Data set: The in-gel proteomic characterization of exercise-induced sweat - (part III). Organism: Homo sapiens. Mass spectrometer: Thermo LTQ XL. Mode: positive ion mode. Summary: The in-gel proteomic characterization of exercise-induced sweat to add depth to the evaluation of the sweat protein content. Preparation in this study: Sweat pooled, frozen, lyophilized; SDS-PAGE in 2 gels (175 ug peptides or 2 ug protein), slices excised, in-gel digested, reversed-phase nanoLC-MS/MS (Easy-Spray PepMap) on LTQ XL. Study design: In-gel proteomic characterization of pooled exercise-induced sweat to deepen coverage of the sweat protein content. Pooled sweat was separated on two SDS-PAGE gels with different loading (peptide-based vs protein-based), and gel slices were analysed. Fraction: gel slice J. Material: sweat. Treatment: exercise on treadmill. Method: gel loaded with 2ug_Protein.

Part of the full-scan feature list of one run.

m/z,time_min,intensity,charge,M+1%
705.414,16.75,2.6e4,-,-
694.400,16.75,2.5e4,-,-
757.386,16.75,2.5e4,-,-
626.247,16.75,2.3e4,-,-
976.136,16.75,2.2e4,-,-
462.339,16.75,2.2e4,-,-
1070.284,16.75,2.2e4,-,-
941.329,16.75,2.1e4,-,-
872.381,16.75,1.9e4,-,-
850.397,16.75,1.9e4,-,-
724.404,16.75,1.9e4,-,-
1035.304,16.75,1.8e4,-,-
761.304,16.75,1.8e4,-,-
561.305,16.88,4.7e4,-,-
780.319,16.88,2.4e4,-,-
840.324,16.88,2.3e4,-,-
700.410,16.88,2.0e4,-,-
582.284,17.00,7.3e4,1,25
815.356,17.00,4.9e4,1,40
783.350,17.00,4.3e4,-,-
750.417,17.00,3.7e4,-,-
903.376,17.00,3.4e4,-,-
441.361,17.00,2.6e4,-,-
1282.295,17.00,1.7e4,-,-
537.310,17.12,2.0e5,1,26
761.370,17.12,1.4e5,1,34
758.337,17.12,4.6e4,1,37
636.470,17.12,4.4e4,-,-
877.352,17.12,2.3e4,-,-
763.353,17.12,2.1e4,-,-
1418.272,17.12,2.0e4,-,-
623.346,17.24,1.2e5,-,-
402.244,17.24,3.9e4,-,-
778.398,17.24,2.1e4,-,-
793.374,17.24,2.0e4,-,-
830.392,17.24,1.9e4,-,-
645.328,17.36,4.5e4,1,32
881.394,17.36,4.1e4,-,-
598.248,17.36,2.2e4,-,-
743.399,17.36,1.8e4,-,-
